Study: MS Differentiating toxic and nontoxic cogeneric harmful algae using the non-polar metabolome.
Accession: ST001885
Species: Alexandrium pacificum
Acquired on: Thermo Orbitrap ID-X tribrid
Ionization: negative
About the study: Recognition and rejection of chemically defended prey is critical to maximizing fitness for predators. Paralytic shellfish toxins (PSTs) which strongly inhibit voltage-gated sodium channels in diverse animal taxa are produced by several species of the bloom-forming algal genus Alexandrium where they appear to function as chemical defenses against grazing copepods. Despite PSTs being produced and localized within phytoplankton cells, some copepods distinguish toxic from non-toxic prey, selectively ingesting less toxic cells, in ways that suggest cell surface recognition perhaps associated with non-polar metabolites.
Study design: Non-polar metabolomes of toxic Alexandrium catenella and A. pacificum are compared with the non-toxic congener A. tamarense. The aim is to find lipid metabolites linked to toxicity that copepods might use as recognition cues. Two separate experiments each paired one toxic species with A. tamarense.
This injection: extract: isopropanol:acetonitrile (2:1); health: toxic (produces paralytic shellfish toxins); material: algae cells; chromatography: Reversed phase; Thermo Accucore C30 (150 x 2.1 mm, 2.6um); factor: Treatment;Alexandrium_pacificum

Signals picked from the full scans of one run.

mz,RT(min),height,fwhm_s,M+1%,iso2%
491.170,0.82,2.4e6,4,-,-
297.134,0.82,2.2e6,9,-,-
339.145,0.82,2.1e6,8,-,-
341.124,0.82,2.1e6,8,-,-
441.177,0.82,2.1e6,6,-,-
425.159,0.82,2.0e6,6,-,-
385.187,0.83,3.7e6,11,-,-
345.155,0.83,3.7e6,10,-,-
445.208,0.83,3.6e6,10,-,-
373.187,0.83,3.2e6,11,-,-
413.182,0.83,3.2e6,10,-,-
457.208,0.83,3.1e6,10,-,-
355.176,0.83,2.9e6,11,-,-
435.179,0.83,2.9e6,10,28,-
531.246,0.83,2.8e6,10,-,-
471.224,0.83,2.7e6,11,41,-
443.193,0.83,2.6e6,10,-,-
285.135,0.83,2.6e6,10,-,-
477.190,0.83,2.5e6,10,-,-
419.192,0.83,2.4e6,9,-,-
257.140,0.83,2.2e6,10,-,-
467.206,0.83,2.2e6,8,-,-
545.262,0.83,2.2e6,11,-,-
485.204,0.83,2.1e6,7,-,-
461.159,0.83,2.1e6,5,-,-
573.255,0.83,2.0e6,9,-,-
371.171,0.84,4.5e6,10,-,-
401.182,0.84,4.2e6,10,27,-
403.197,0.84,3.7e6,11,-,-
463.175,0.84,3.1e6,10,-,-
485.240,0.84,3.1e6,12,-,-
441.213,0.84,3.0e6,12,-,-
489.235,0.84,2.8e6,10,-,-
487.219,0.84,2.8e6,10,36,-
479.206,0.84,2.8e6,9,-,-
427.198,0.84,2.7e6,11,-,-
317.160,0.84,2.4e6,7,-,-
529.230,0.84,2.3e6,7,-,-
521.217,0.84,2.2e6,9,-,-
543.246,0.84,2.2e6,10,-,-
557.260,0.84,2.2e6,11,-,-
507.201,0.84,2.1e6,9,-,-
499.219,0.84,2.1e6,10,-,-
505.186,0.84,2.0e6,9,-,-
497.240,0.84,1.9e6,15,-,-
415.198,0.85,4.0e6,10,24,-
465.190,0.85,4.0e6,9,28,32
335.127,0.85,2.8e6,12,-,-
397.187,0.85,2.7e6,11,-,-
391.153,0.85,2.5e6,10,-,-
407.184,0.85,2.4e6,10,-,-
355.072,0.85,2.1e6,8,-,-
311.150,0.85,2.1e6,10,-,-
459.224,0.86,3.8e6,12,-,-
283.155,0.86,3.2e6,10,-,-
313.166,0.86,3.0e6,11,-,-
299.150,0.86,3.0e6,11,-,-
417.213,0.86,2.8e6,10,-,-
411.203,0.86,2.3e6,12,-,-
513.235,0.86,2.2e6,11,-,-
447.180,0.86,2.2e6,10,-,-
405.169,0.86,2.2e6,10,-,-
451.211,0.86,2.1e6,9,-,-
389.182,0.86,2.0e6,12,-,-
241.108,0.86,2.0e6,11,-,-
243.124,0.86,1.9e6,11,-,-
387.202,0.87,3.6e6,12,-,-
449.195,0.87,3.1e6,10,-,-
517.267,0.87,2.9e6,12,-,-
503.251,0.87,2.6e6,12,-,-
475.219,0.87,2.6e6,10,-,-
271.156,0.87,2.2e6,9,-,-
197.808,0.88,5.7e7,2,-,-
195.811,0.88,4.3e7,2,-,-
199.805,0.88,2.7e7,2,-,-
201.802,0.88,5.7e6,3,-,-
162.839,0.88,3.2e6,3,-,-
160.842,0.88,3.1e6,3,-,-
515.251,0.88,2.9e6,12,-,-
193.816,0.88,2.8e6,4,-,-
501.235,0.88,2.6e6,12,-,-
463.211,0.88,2.3e6,9,-,-
227.129,0.88,2.0e6,8,-,-
447.224,0.88,1.9e6,12,-,-
429.213,0.88,3.9e6,12,23,-
343.176,0.88,3.7e6,11,-,-
473.240,0.88,2.7e6,13,-,-
331.176,0.88,2.2e6,11,-,-
571.276,0.88,2.1e6,13,-,-
491.206,0.89,1.9e6,10,-,-
399.202,0.90,3.9e6,12,-,-
461.240,0.90,2.3e6,12,-,-
431.229,0.90,2.2e6,12,-,-
357.192,0.91,4.3e6,11,28,-
369.192,0.91,2.7e6,13,-,-
559.276,0.91,2.3e6,13,-,-
413.218,0.92,3.7e6,12,-,-
443.229,0.92,3.7e6,13,-,-
297.171,0.92,3.0e6,13,-,-
415.234,0.92,3.0e6,15,33,-
327.181,0.92,2.7e6,12,-,-
543.282,0.92,2.2e6,16,-,-
541.267,0.92,2.0e6,13,-,-
311.187,0.93,3.5e6,9,-,-
499.256,0.93,2.7e6,15,-,-
383.207,0.93,2.5e6,14,-,-
529.267,0.93,2.3e6,13,34,-
367.212,0.93,2.1e6,17,-,-
573.291,0.93,2.0e6,15,-,-
457.245,0.94,3.6e6,13,-,-
241.145,0.94,3.2e6,9,-,-
285.171,0.94,3.2e6,9,-,-
315.181,0.94,2.5e6,13,-,-
487.256,0.94,2.5e6,14,-,-
425.218,0.94,2.0e6,15,-,-
299.187,0.95,9.8e6,8,18,-
341.197,0.95,4.8e6,13,-,-
371.207,0.95,4.2e6,12,-,-
427.234,0.95,3.7e6,16,-,-
385.223,0.95,3.6e6,14,23,-
255.161,0.95,3.5e6,9,-,-
401.218,0.95,3.0e6,13,-,-
501.271,0.95,2.8e6,13,38,-
455.229,0.95,2.7e6,14,-,-
445.245,0.95,2.5e6,13,-,-
513.272,0.95,2.5e6,16,-,-
229.145,0.95,2.0e6,9,-,-
343.212,0.96,3.4e6,13,24,-
329.197,0.96,2.0e6,13,-,-
562.315,0.96,2.0e6,9,-,-
353.197,0.96,2.0e6,16,-,-
459.260,0.96,1.9e6,14,-,-
397.223,0.98,3.1e6,15,29,-
441.250,0.98,2.9e6,18,28,-
483.261,0.98,2.3e6,15,28,-
557.296,0.98,2.1e6,19,45,-
325.202,0.99,6.1e6,10,21,-
313.202,0.99,5.8e6,10,-,-
369.228,0.99,4.0e6,18,28,-
429.250,0.99,3.3e6,19,23,-
411.239,0.99,3.1e6,15,30,-
499.292,0.99,3.0e6,20,27,-
469.245,0.99,2.7e6,15,-,-
513.308,0.99,2.5e6,25,-,-
511.292,0.99,2.3e6,21,-,-
541.303,0.99,2.2e6,18,-,-
453.250,0.99,2.2e6,16,-,-
355.212,0.99,4.8e6,14,-,-
455.266,0.99,3.5e6,18,-,-
425.255,0.99,3.3e6,15,-,-
471.261,0.99,3.3e6,18,-,-
497.277,0.99,2.4e6,17,35,-
515.287,0.99,2.1e6,19,-,-
243.161,1.00,3.5e6,8,-,-
527.287,1.00,2.5e6,17,27,-
373.223,1.00,2.5e6,13,-,-
487.292,1.00,2.0e6,15,-,-
357.228,1.01,5.3e6,12,26,-
399.239,1.01,5.1e6,15,-,-
271.192,1.02,8.0e6,7,18,-
327.218,1.02,7.2e6,13,19,-
339.217,1.02,6.4e6,12,22,-
269.176,1.02,5.1e6,10,18,-
371.244,1.02,3.4e6,15,26,-
301.202,1.02,3.0e6,9,-,-
381.228,1.02,2.4e6,11,-,-
281.176,1.02,2.0e6,9,-,-
467.266,1.02,1.9e6,18,27,-
443.265,1.03,3.2e6,17,-,-
555.317,1.03,2.2e6,19,-,-
285.208,1.04,6.5e6,8,17,-
457.281,1.04,3.1e6,19,27,-
543.319,1.04,2.2e6,20,-,-
383.244,1.05,5.8e6,21,21,-
413.255,1.05,5.4e6,16,-,-
469.281,1.05,3.7e6,18,28,-
435.206,1.05,3.3e6,12,23,-
485.276,1.05,3.0e6,15,-,-
471.297,1.05,2.9e6,26,-,-
453.286,1.05,2.7e6,26,-,-
437.222,1.05,2.6e6,18,24,-
315.218,1.05,2.3e6,12,-,-
529.303,1.05,2.2e6,19,-,-
395.244,1.05,2.0e6,20,-,-
257.176,1.07,2.9e6,8,-,-
283.192,1.08,8.4e6,10,16,-
353.233,1.09,4.5e6,17,25,-
397.260,1.09,4.1e6,29,-,-
427.270,1.10,4.0e6,21,-,-
439.271,1.10,2.7e6,20,-,-
411.275,1.11,3.1e6,34,-,-
415.270,1.11,2.3e6,28,-,-
527.324,1.12,2.2e6,31,37,-
385.259,1.13,4.5e6,19,-,-
483.297,1.13,2.9e6,26,32,-
441.286,1.14,4.3e6,28,28,-
342.236,1.14,4.0e6,10,13,-
341.233,1.17,1.8e7,11,-,-
367.249,1.17,6.1e6,14,-,-
399.275,1.17,5.8e6,24,23,-
297.207,1.17,5.6e6,18,-,-
299.223,1.17,2.9e6,12,-,-
158.975,1.17,2.4e6,30,-,-
499.329,1.18,2.0e6,44,-,-
497.313,1.21,2.4e6,36,35,-
467.302,1.21,1.9e6,34,31,-
314.242,1.22,2.8e6,10,-,-
381.265,1.26,4.1e6,22,32,-
255.197,1.26,3.0e6,10,-,-
413.291,1.26,2.9e6,25,-,-
329.233,1.26,2.9e6,12,24,-
355.249,1.27,7.9e6,19,22,-
265.148,1.30,1.1e7,9,16,6
425.291,1.30,3.6e6,42,-,-
313.239,1.31,1.5e7,10,-,-
285.208,1.32,4.1e6,16,-,-
293.140,1.32,3.2e6,8,-,-
511.329,1.32,2.4e6,42,-,-
323.223,1.33,2.4e6,11,23,-
297.153,1.34,3.4e7,9,16,4
327.254,1.34,8.6e6,10,19,-
343.249,1.34,4.1e6,12,19,-
311.223,1.36,5.2e6,25,23,-
369.264,1.41,6.7e6,19,23,-
427.307,1.42,3.9e6,29,27,-
455.302,1.42,3.7e6,32,-,-
469.318,1.42,2.5e6,47,-,-
485.313,1.42,2.2e6,34,35,-
357.264,1.42,1.9e6,12,23,-
325.238,1.43,8.8e6,16,21,-
479.266,1.43,3.8e6,10,31,-
321.174,1.47,1.2e7,9,18,5
170.833,1.47,4.1e6,24,-,-
168.836,1.47,2.7e6,24,-,-
395.280,1.48,3.2e6,27,-,-
172.830,1.48,2.3e6,24,-,-
309.174,1.51,2.3e6,8,15,-
311.169,1.53,7.6e7,9,19,5
695.456,1.53,2.5e6,8,42,12
422.230,1.55,6.4e6,2,-,-
506.334,1.57,3.5e6,7,23,-
383.280,1.60,2.0e7,10,22,3
422.230,1.60,1.3e7,3,-,-
299.223,1.60,3.8e6,9,20,-
409.296,1.62,5.0e6,15,29,-
421.227,1.65,9.9e7,6,22,5
439.307,1.66,3.4e6,44,-,-
297.244,1.67,5.8e6,7,22,-
398.299,1.69,2.1e6,13,-,-
371.280,1.70,4.3e6,9,23,-
326.187,1.71,1.2e7,4,7,-
606.364,1.72,1.1e7,7,35,8
293.180,1.72,5.3e6,7,16,-
355.285,1.73,2.1e7,8,21,3
327.254,1.73,9.8e6,7,24,-
397.296,1.73,8.0e6,13,-,-
423.312,1.73,3.6e6,26,-,-
365.269,1.73,3.0e6,7,25,-
457.318,1.73,2.2e6,14,24,-
339.254,1.74,4.9e6,24,26,-
325.184,1.75,7.6e7,9,20,4
369.301,1.79,1.2e7,7,25,3
695.492,1.79,2.0e6,6,43,-
385.296,1.80,5.9e6,9,24,-
313.239,1.80,5.7e6,9,18,-
168.836,1.80,2.0e6,6,-,-
367.285,1.84,1.4e7,6,23,-
411.312,1.84,7.7e6,19,31,-
483.333,1.84,3.4e6,36,-,-
527.360,1.84,2.9e6,10,28,-
453.323,1.84,2.6e6,40,40,-
379.285,1.84,1.9e6,6,26,-
341.269,1.85,9.2e6,6,19,-
399.312,1.85,5.0e6,6,28,-
441.322,1.85,4.8e6,26,-,-
467.338,1.85,4.4e6,33,-,-
511.365,1.85,3.6e6,25,32,-
455.338,1.85,3.3e6,38,-,-
437.328,1.85,2.9e6,24,-,-
553.376,1.85,2.8e6,32,33,-
541.376,1.85,2.4e6,34,-,-
539.360,1.85,2.3e6,36,37,-
597.400,1.85,2.1e6,26,-,-
523.365,1.85,2.0e6,32,-,-
509.349,1.85,1.9e6,32,30,-
497.349,1.86,4.8e6,22,31,-
257.213,1.86,2.9e6,6,19,-
583.385,1.89,1.9e6,34,-,-
755.408,1.90,5.9e6,4,40,10
535.369,1.90,1.9e6,5,-,-
377.200,1.90,2.3e7,6,18,5
477.126,1.90,2.9e6,6,19,-
461.268,1.90,2.2e6,7,30,38
717.407,1.92,3.6e6,4,39,-
353.269,1.93,5.9e6,13,27,-
337.205,1.93,2.6e6,4,16,-
339.199,1.95,1.9e7,6,21,4
537.381,1.95,2.0e6,16,-,-
327.254,1.97,7.6e6,8,22,-
451.343,1.97,5.5e6,10,30,-
425.327,1.98,2.5e7,8,29,4
271.228,2.01,3.4e6,9,14,-
534.366,2.01,6.0e7,4,28,4
469.354,2.03,5.4e6,25,31,-
555.390,2.03,2.9e6,29,-,-
483.370,2.04,9.1e6,17,31,5
497.386,2.05,5.6e6,18,30,7
481.354,2.06,5.1e6,23,33,-
339.290,2.07,1.2e7,5,23,-
537.381,2.07,2.1e6,16,-,-
439.343,2.08,1.1e7,15,30,-
413.327,2.08,8.6e6,6,24,-
407.317,2.08,3.8e6,5,27,-
499.365,2.08,3.3e6,10,-,-
473.283,2.09,3.8e6,4,32,-
567.390,2.10,2.8e6,25,-,-
397.332,2.11,3.2e7,6,27,3
369.301,2.11,3.1e7,5,24,2
321.210,2.11,4.1e6,4,21,-
583.421,2.11,3.2e6,26,-,-
551.397,2.11,2.4e6,20,41,-
471.370,2.12,3.1e6,7,30,-
611.416,2.12,2.8e6,25,40,-
341.269,2.12,1.0e7,7,20,-
465.359,2.12,4.1e6,15,31,-
581.405,2.12,3.5e6,20,37,-
625.432,2.12,3.0e6,19,31,-
609.437,2.12,2.6e6,26,-,-
513.381,2.12,2.4e6,16,-,-
540.400,2.12,2.4e6,17,-,-
411.348,2.13,1.9e7,4,28,-
427.343,2.13,1.7e7,6,29,4
595.421,2.14,3.5e6,21,44,-
569.405,2.14,3.5e6,19,37,-
641.463,2.14,2.0e6,25,40,-
651.448,2.14,2.0e6,18,43,-
453.359,2.15,9.6e6,18,-,-
511.401,2.15,6.9e6,21,32,-
539.397,2.15,6.6e6,15,-,-
509.386,2.15,5.6e6,23,32,-
553.412,2.15,5.2e6,22,34,-
495.370,2.15,5.1e6,17,30,-
541.412,2.15,4.0e6,23,-,-
353.306,2.15,3.7e6,3,18,-
653.463,2.15,3.2e6,25,39,-
485.386,2.15,3.1e6,9,34,-
527.397,2.15,3.0e6,18,38,-
639.447,2.15,2.8e6,23,44,-
579.426,2.15,2.6e6,25,39,-
565.410,2.15,2.5e6,25,41,-
413.364,2.15,2.5e6,7,35,-
421.333,2.15,2.1e6,5,32,-
695.474,2.15,1.9e6,22,50,-
409.332,2.16,1.7e7,4,25,4
441.359,2.16,1.2e7,7,27,-
835.452,2.16,5.5e6,3,44,11
525.381,2.16,4.9e6,20,-,-
381.301,2.17,7.1e6,8,-,-
425.364,2.18,2.5e6,13,-,-
383.316,2.19,1.8e7,4,23,-
1007.523,2.20,5.5e6,6,56,22
479.375,2.20,2.7e6,17,-,-
503.315,2.20,2.4e6,4,-,-
539.233,2.20,2.3e6,3,19,-
499.401,2.20,2.3e6,9,34,-
653.189,2.20,2.0e6,3,46,-
382.304,2.20,1.9e6,8,-,-
849.468,2.21,4.7e6,3,51,-
487.320,2.21,2.2e6,6,29,42
493.391,2.23,4.9e6,8,36,-
423.348,2.24,5.8e6,10,27,-
355.285,2.24,1.2e7,6,22,-
843.454,2.24,3.1e6,5,61,-
467.375,2.25,2.4e7,8,30,4
597.437,2.25,3.6e6,27,-,-
454.362,2.25,3.3e6,16,-,-
526.421,2.25,3.3e6,16,-,-
299.259,2.28,5.3e6,4,22,-
395.317,2.29,7.0e6,9,23,-
525.417,2.30,1.0e7,16,-,-
437.364,2.30,5.6e6,7,38,-
313.275,2.30,4.5e6,7,-,-
845.470,2.30,4.3e6,5,48,-
537.417,2.30,4.0e6,19,-,-
655.479,2.30,2.0e6,23,46,-
481.391,2.31,9.4e6,20,29,-
523.402,2.31,5.2e6,21,33,-
1035.554,2.31,4.1e6,6,61,22
562.396,2.31,4.0e6,4,25,-
449.364,2.31,2.7e6,5,40,-
593.442,2.32,2.2e6,24,-,-
711.505,2.32,2.1e6,23,-,-
455.375,2.33,8.7e6,6,28,-
381.337,2.34,1.7e7,4,29,4
863.483,2.34,1.0e7,4,53,12
513.417,2.34,3.0e6,12,38,-
538.421,2.34,2.0e6,12,-,-
555.426,2.35,2.6e6,19,-,-
411.348,2.35,3.8e7,6,26,3
439.380,2.35,3.0e7,6,27,4
